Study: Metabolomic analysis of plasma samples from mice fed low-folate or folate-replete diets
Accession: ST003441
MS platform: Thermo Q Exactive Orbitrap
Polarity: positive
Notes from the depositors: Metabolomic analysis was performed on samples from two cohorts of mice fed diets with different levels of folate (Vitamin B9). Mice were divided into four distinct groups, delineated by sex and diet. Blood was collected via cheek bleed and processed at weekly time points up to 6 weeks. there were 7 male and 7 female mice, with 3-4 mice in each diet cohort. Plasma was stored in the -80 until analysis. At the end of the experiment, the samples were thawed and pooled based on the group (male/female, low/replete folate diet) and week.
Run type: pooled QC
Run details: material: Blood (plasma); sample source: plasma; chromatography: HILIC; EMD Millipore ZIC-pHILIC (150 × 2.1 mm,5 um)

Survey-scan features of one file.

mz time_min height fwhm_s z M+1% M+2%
236.073 10.43 2.9e5 31 - - -
854.092 10.43 2.9e5 15 - - -
248.170 10.43 2.1e5 39 - - -
251.054 10.43 1.5e5 13 - - -
157.097 10.45 3.7e5 15 - - -
759.527 10.45 2.3e5 13 - - -
203.053 10.45 1.9e5 18 - - -
157.084 10.45 1.9e5 37 - - -
97.991 10.45 1.9e5 19 - - -
391.960 10.45 1.8e5 8 - - -
154.044 10.45 1.8e5 10 - - -
759.080 10.45 1.6e5 8 - - -
137.106 10.45 1.4e5 8 - - -
152.047 10.47 3.4e5 104 - - -
265.112 10.47 3.1e5 24 - - -
803.232 10.47 2.6e5 19 - - -
262.151 10.49 3.5e5 13 - - -
233.161 10.49 1.1e5 9 - - -
759.304 10.51 3.5e5 36 - - -
683.273 10.51 3.1e5 5 - - -
743.795 10.51 2.5e5 6 - - -
193.095 10.51 1.8e5 20 - - -
323.181 10.51 1.5e5 6 - - -
276.196 10.53 3.9e5 243 - - -
128.954 10.53 3.5e5 25 - - -
853.555 10.53 3.4e5 12 - - -
193.134 10.53 1.5e5 8 - - -
105.954 10.53 1.4e5 7 - - -
123.040 10.55 3.6e5 88 - - -
744.584 10.55 2.9e5 14 - - -
405.199 10.57 2.4e5 30 - - -
445.165 10.59 2.3e5 18 - - -
257.074 10.59 2.1e5 6 - - -
331.147 10.59 1.5e5 7 - - -
284.121 10.61 7.9e5 12 - - -
232.140 10.61 7.1e5 14 - - -
291.155 10.61 4.7e5 11 - - -
314.123 10.61 4.3e5 12 - - -
212.106 10.61 3.9e5 19 - - -
231.098 10.61 3.3e5 14 - - -
327.008 10.61 2.3e5 73 - - -
252.049 10.61 1.8e5 21 - - -
212.178 10.61 1.7e5 17 - - -
267.020 10.63 5.1e5 12 - - -
247.129 10.63 2.3e5 5 - - -
265.009 10.63 1.7e5 6 - - -
284.995 10.63 1.7e5 6 - - -
278.987 10.65 4.0e5 9 - - -
744.490 10.65 2.3e5 14 - - -
142.026 10.65 2.2e5 9 - - -
100.112 10.65 1.5e5 5 - - -
271.027 10.67 5.3e5 11 - - -
798.726 10.67 4.1e5 9 - - -
295.150 10.68 7.6e5 12 - - -
190.993 10.68 6.8e5 8 - - -
243.027 10.68 4.7e5 13 - - -
298.137 10.70 4.0e5 6 - - -
147.113 10.72 2.3e5 6 - - -
219.134 10.74 7.1e5 8 - - -
247.140 10.74 5.6e5 6 - - -
308.091 10.78 5.6e5 65 - - -
221.077 10.78 3.6e5 6 - - -
798.697 10.80 3.8e5 9 - - -
176.962 10.88 8.0e5 26 - - -
336.894 10.90 4.0e5 14 - - -
358.876 10.90 3.4e5 11 - - -
416.860 10.90 2.7e5 6 - - -
734.267 10.90 2.7e5 8 - - -
755.712 10.92 4.0e5 16 - - -
223.075 10.92 3.2e5 9 - - -
755.637 10.94 7.8e5 6 - - -
901.756 10.94 4.8e5 11 - - -
278.910 10.94 3.0e5 14 - - -
737.374 10.94 2.7e5 11 - - -
735.775 10.96 6.8e5 13 - - -
776.597 10.96 6.1e5 5 - - -
776.649 10.96 5.1e5 16 - - -
798.785 10.96 4.7e5 18 - - -
380.858 10.96 3.8e5 34 - - -
256.928 10.96 3.5e5 14 - - -
703.573 10.96 3.0e5 33 - - -
734.329 10.96 2.9e5 12 - - -
775.201 10.98 5.0e5 12 - - -
776.705 11.06 5.3e5 7 - - -
823.653 11.06 2.7e5 13 - - -
755.766 11.12 9.0e5 20 - - -
822.277 11.12 4.8e5 8 - - -
799.469 11.12 4.6e5 7 - - -
755.605 11.13 8.6e5 6 - - -
735.326 11.13 5.2e5 13 - - -
789.616 11.15 3.8e5 74 - - -
783.572 11.15 3.6e5 9 - - -
798.813 11.17 6.9e5 18 - - -
142.948 11.17 4.6e5 72 - - -
212.105 11.17 2.9e5 37 - - -
347.180 11.19 4.6e5 9 - - -
776.509 11.19 4.5e5 18 - - -
295.150 11.21 9.2e5 13 - - -
291.155 11.21 4.8e5 11 - - -
873.607 11.25 7.9e5 6 - - -
716.855 11.25 4.4e5 12 - - -
717.167 11.25 3.0e5 11 - - -
797.006 11.27 3.0e5 11 - - -
822.220 11.31 5.3e5 9 - - -
776.232 11.31 5.0e5 12 - - -
205.118 11.33 8.4e5 11 - - -
755.579 11.33 4.3e5 25 - - -
754.145 11.33 4.1e5 13 - - -
699.063 11.33 3.2e5 12 - - -
291.130 11.35 8.6e5 11 - - -
783.570 11.35 3.0e5 78 - - -
755.229 11.37 4.8e5 7 - - -
821.809 11.37 3.0e5 8 - - -
755.798 11.37 2.8e5 7 - - -
755.714 11.39 7.6e5 15 - - -
716.516 11.39 2.3e5 7 - - -
147.076 11.39 2.1e5 26 - - -
795.130 11.41 3.9e5 13 - - -
405.161 11.41 3.8e5 8 - - -
813.615 11.43 3.9e5 14 - - -
291.119 11.43 3.8e5 8 - - -
165.113 11.43 2.3e5 119 - - -
822.161 11.45 3.5e5 8 - - -
798.839 11.47 4.2e5 13 - - -
847.070 11.47 3.6e5 13 - - -
822.249 11.47 2.6e5 8 - - -
822.100 11.49 7.4e5 12 - - -
776.594 11.49 4.9e5 8 - - -
221.150 11.51 1.1e6 14 - - -
703.573 11.51 4.5e5 22 - - -
754.525 11.53 2.6e5 6 - - -
808.581 11.53 2.6e5 83 - - -
298.052 11.55 3.5e5 7 - - -
434.106 11.55 2.8e5 8 - - -
242.642 11.55 2.8e5 7 - - -
430.098 11.57 1.0e6 12 - - -
755.686 11.57 5.3e5 9 - - -
797.809 11.57 3.3e5 9 - - -
796.609 11.57 2.4e5 9 - - -
452.080 11.57 2.3e5 7 - - -
431.102 11.59 5.2e5 11 - - -
213.094 11.59 2.1e5 13 - - -
121.966 11.61 1.5e5 20 - - -
277.103 11.63 1.1e6 11 - - -
776.677 11.63 2.9e5 9 - - -
290.146 11.63 2.9e5 11 - - -
212.106 11.63 2.6e5 28 - - -
846.921 11.65 3.9e5 12 - - -
755.551 11.69 4.4e5 11 - - -
392.055 11.69 2.4e5 7 - - -
298.137 11.69 1.9e5 11 - - -
290.087 11.71 3.0e5 65 - - -
126.103 11.71 1.7e5 25 - - -
262.140 11.78 6.5e5 23 - - -
205.155 11.78 1.9e5 25 - - -
673.229 11.80 4.3e5 82 1 31 -
822.127 11.80 3.1e5 11 - - -
931.814 11.84 3.2e5 8 - - -
822.190 11.84 2.9e5 8 - - -
798.868 11.84 2.0e5 13 - - -
405.199 11.86 1.9e5 32 - - -
100.076 11.86 1.5e5 43 - - -
755.688 11.90 2.4e5 8 - - -
433.331 11.92 2.4e5 518 - - -
144.066 11.92 1.6e5 15 - - -
218.150 11.96 4.0e5 17 - - -
798.813 11.96 3.3e5 9 - - -
734.570 11.96 1.7e5 11 - - -
201.984 11.98 4.9e5 13 - - -
138.055 11.98 4.5e5 74 - - -
164.930 11.98 1.9e5 30 - - -
140.143 11.98 1.8e5 33 - - -
86.060 11.98 1.7e5 39 - - -
235.080 12.00 2.3e5 40 - - -
110.071 12.00 1.6e5 21 - - -
147.113 12.02 1.0e6 18 - - -
129.102 12.02 3.8e5 15 - - -
853.618 12.02 2.5e5 7 - - -
822.280 12.02 2.1e5 6 - - -
168.069 12.02 1.8e5 20 - - -
189.113 12.02 1.4e5 18 - - -
147.076 12.02 1.4e5 30 - - -
368.257 12.02 1.1e5 8 - - -
641.148 12.04 2.7e5 12 - - -
776.593 12.04 2.6e5 13 - - -
307.584 12.04 1.4e5 7 - - -
310.087 12.06 4.7e5 12 - - -
220.925 12.06 2.1e5 39 - - -
202.180 12.06 2.0e5 97 - - -
755.604 12.08 2.4e5 10 - - -
236.073 12.08 1.6e5 18 - - -
157.084 12.08 1.2e5 19 - - -
307.083 12.10 6.6e5 12 - - -
212.087 12.10 3.0e5 47 - - -
635.140 12.10 2.9e5 12 - - -
250.051 12.12 7.0e5 30 - - -
615.153 12.12 1.8e5 7 - - -
126.102 12.14 1.7e5 12 - - -
172.116 12.14 1.6e5 26 - - -
128.953 12.16 2.3e5 37 - - -
755.631 12.18 5.0e5 8 - - -
158.173 12.18 3.2e5 52 - - -
556.137 12.18 2.0e5 7 - - -
175.144 12.20 5.6e5 10 - - -
164.920 12.24 3.7e5 12 - - -
813.617 12.24 3.1e5 48 - - -
755.498 12.24 2.2e5 14 - - -
734.568 12.24 1.8e5 8 - - -
279.159 12.26 2.7e5 507 - - -
87.399 12.26 1.3e5 31 - - -
142.939 12.28 6.6e5 16 - - -
212.105 12.28 3.4e5 11 - - -
762.590 12.28 2.7e5 82 - - -
365.207 12.28 1.9e5 120 - - -
370.097 12.28 1.5e5 6 - - -
257.149 12.28 1.3e5 15 - - -
262.888 12.30 4.1e5 16 - - -
789.616 12.30 3.7e5 58 - - -
168.069 12.30 2.4e5 35 - - -
270.156 12.30 1.7e5 36 - - -
212.087 12.32 4.4e5 20 - - -
176.961 12.32 3.9e5 13 - - -
776.650 12.32 2.4e5 13 - - -
215.094 12.32 2.3e5 50 - - -
813.681 12.34 3.7e5 28 1 46 -
137.983 12.34 2.6e5 12 - - -
290.072 12.34 2.4e5 9 - - -
133.028 12.34 2.3e5 6 - - -
212.176 12.34 1.9e5 28 - - -
220.916 12.34 1.7e5 8 - - -
864.574 12.36 2.0e5 11 - - -
252.977 12.36 1.5e5 6 - - -
704.575 12.38 2.1e5 8 - - -
248.021 12.38 1.8e5 5 - - -
194.085 12.40 3.1e5 63 - - -
194.118 12.40 2.6e5 118 - - -
835.602 12.40 2.6e5 58 - - -
734.568 12.42 3.1e5 8 - - -
212.105 12.44 3.4e5 16 - - -
790.619 12.44 1.7e5 8 - - -
212.081 12.44 1.6e5 21 - - -
814.626 12.44 1.6e5 18 - - -
210.061 12.46 9.6e5 9 - - -
193.034 12.46 4.0e5 9 - - -
213.094 12.46 3.0e5 57 - - -
175.024 12.46 2.5e5 7 - - -
139.003 12.46 2.0e5 6 - - -
129.018 12.46 1.7e5 7 - - -
147.029 12.46 1.6e5 6 - - -
256.030 12.47 4.3e5 14 - - -
152.047 12.47 2.3e5 106 - - -
212.109 12.47 1.1e5 9 - - -
297.056 12.49 3.5e5 12 - - -
755.740 12.49 2.4e5 12 - - -
274.040 12.49 1.8e5 9 - - -
313.175 12.49 1.7e5 33 - - -
120.065 12.49 1.4e5 5 - - -
853.554 12.51 2.8e5 10 - - -
230.990 12.51 2.5e5 8 - - -
147.076 12.51 1.3e5 13 - - -
807.570 12.53 2.3e5 46 - - -
109.101 12.53 1.7e5 70 - - -
128.107 12.53 1.7e5 11 - - -
135.096 12.53 1.3e5 46 - - -
674.231 12.53 1.3e5 14 - - -
236.998 12.55 4.3e5 27 - - -
776.680 12.55 2.9e5 12 - - -
803.467 12.55 1.7e5 19 - - -
402.226 12.57 2.5e5 11 - - -
175.144 12.57 1.4e5 8 - - -
144.066 12.57 1.2e5 47 - - -
177.102 12.59 2.4e5 38 - - -
155.079 12.59 2.3e5 22 - - -
853.305 12.59 1.4e5 14 - - -
257.149 12.59 1.1e5 47 - - -
344.184 12.61 3.7e5 15 - - -
70.065 12.63 4.4e5 19 - - -
168.138 12.63 1.8e5 82 - - -
172.116 12.63 1.5e5 44 - - -
177.061 12.65 1.7e5 15 - - -
313.175 12.65 1.4e5 54 - - -
126.103 12.69 1.6e5 42 - - -
163.108 12.69 1.3e5 11 - - -
156.077 12.71 8.5e5 38 - - -
776.623 12.71 3.0e5 8 - - -
123.040 12.71 2.5e5 365 - - -
100.076 12.71 1.7e5 452 - - -
218.150 12.71 1.6e5 14 - - -
111.055 12.71 1.5e5 34 - - -
83.060 12.73 2.6e5 290 - - -
158.154 12.73 1.8e5 74 - - -
130.159 12.73 9.8e4 6 - - -
147.076 12.73 9.2e4 22 - - -
110.071 12.75 1.3e5 32 - - -
212.013 12.75 1.2e5 34 - - -
155.107 12.77 2.6e5 111 - - -
803.347 12.77 2.1e5 15 - - -
212.177 12.77 1.1e5 12 - - -
248.170 12.79 3.1e5 95 - - -
128.071 12.79 1.1e5 32 - - -
125.090 12.81 1.2e5 32 - - -
205.086 12.81 1.1e5 40 - - -
113.071 12.81 9.1e4 13 - - -
835.604 12.83 2.1e5 7 - - -
405.199 12.83 1.4e5 44 - - -
220.925 12.83 1.4e5 39 - - -
188.139 12.85 1.8e5 14 - - -
186.124 12.85 1.1e5 36 - - -
302.182 12.87 1.2e5 14 - - -
212.176 12.87 9.0e4 29 - - -
703.572 12.87 8.6e4 30 - - -
755.527 12.89 1.8e5 13 - - -
372.216 12.91 3.3e5 16 - - -
144.102 12.91 2.1e5 22 - - -
90.063 12.93 1.2e5 112 - - -
139.018 12.93 8.8e4 69 - - -
207.124 12.93 8.5e4 14 - - -
84.081 12.95 1.6e5 17 - - -
212.081 12.95 1.2e5 11 - - -
199.181 12.95 9.5e4 68 - - -
261.121 12.95 9.5e4 19 - - -
217.107 12.99 9.8e4 34 - - -
130.159 12.99 9.1e4 23 - - -
157.083 13.03 1.2e5 37 - - -
250.051 13.07 4.9e5 47 - - -
135.107 13.07 1.0e5 21 - - -
171.138 13.07 1.0e5 46 - - -
164.930 13.11 1.2e5 41 - - -
123.055 13.11 1.2e5 31 - - -
142.948 13.13 1.7e5 43 - - -
128.953 13.15 4.7e5 45 - - -
382.876 13.15 8.9e4 21 - - -
144.927 13.17 1.2e5 36 - - -
396.915 13.19 1.2e5 32 - - -
135.097 13.27 1.4e5 12 - - -
983.780 13.27 8.2e4 7 - - -
308.091 13.37 1.9e5 13 - - -
130.080 13.45 1.1e5 23 - - -
246.181 13.47 1.8e5 15 - - -
147.106 13.49 1.7e5 25 - - -
135.107 13.49 1.0e5 15 - - -
353.147 13.51 1.2e5 27 - - -
101.107 13.53 1.5e5 23 - - -
293.218 13.53 1.0e5 21 - - -
148.119 13.53 9.4e4 23 - - -
147.108 13.55 3.1e5 19 - - -
210.109 13.59 1.3e5 36 - - -
137.116 13.59 1.2e5 19 - - -
135.097 13.59 9.7e4 8 - - -
402.164 13.59 9.0e4 30 - - -
102.091 13.59 8.7e4 36 - - -
90.094 13.61 1.9e5 21 - - -
331.165 13.61 1.9e5 21 - - -
154.124 13.61 1.7e5 23 - - -
477.270 13.61 1.0e5 19 - - -
413.164 13.61 1.0e5 22 - - -
147.121 13.63 1.6e5 16 - - -
130.047 13.63 1.4e5 16 - - -
130.093 13.63 1.3e5 16 - - -
981.282 13.63 1.1e5 7 - - -
359.164 13.65 3.4e5 23 - - -
148.110 13.65 3.3e5 21 - - -
147.107 13.65 3.2e5 22 - - -
315.187 13.65 2.6e5 22 - - -
147.065 13.65 1.6e5 21 - - -
136.100 13.65 1.4e5 21 - - -
976.387 13.65 1.2e5 8 - - -
147.119 13.67 2.9e5 22 - - -
130.091 13.67 2.4e5 19 - - -
147.118 13.67 2.3e5 21 - - -
85.084 13.67 1.8e5 21 - - -
207.051 13.67 1.6e5 27 - - -
337.169 13.67 1.6e5 24 - - -
131.083 13.67 1.3e5 23 - - -
199.091 13.67 1.1e5 23 - - -
130.090 13.69 1.9e5 19 - - -
177.109 13.69 1.8e5 22 - - -
147.161 13.69 1.4e5 14 - - -
994.889 13.69 1.2e5 8 - - -
130.126 13.69 1.2e5 11 - - -
112.076 13.69 1.1e5 30 - - -
267.113 13.69 9.3e4 31 - - -
150.121 13.69 8.3e4 113 - - -
130.050 13.69 8.3e4 13 - - -
251.135 13.69 8.1e4 27 - - -
130.082 13.73 1.3e5 10 - - -
185.069 13.75 1.4e5 24 - - -
358.200 13.77 3.0e5 30 - - -
226.086 13.77 1.3e5 31 - - -
209.075 13.79 1.4e5 36 - - -
958.398 13.79 1.2e5 13 - - -
212.105 13.79 8.5e4 16 - - -
231.069 13.82 1.2e5 25 - - -
384.220 13.82 8.5e4 71 - - -
225.052 13.82 8.1e4 15 - - -
363.046 13.84 9.3e4 33 - - -
803.053 13.88 1.0e5 10 - - -
910.394 13.90 4.2e5 13 - - -
853.431 13.90 2.5e5 22 - - -
910.327 13.92 3.8e5 8 - - -
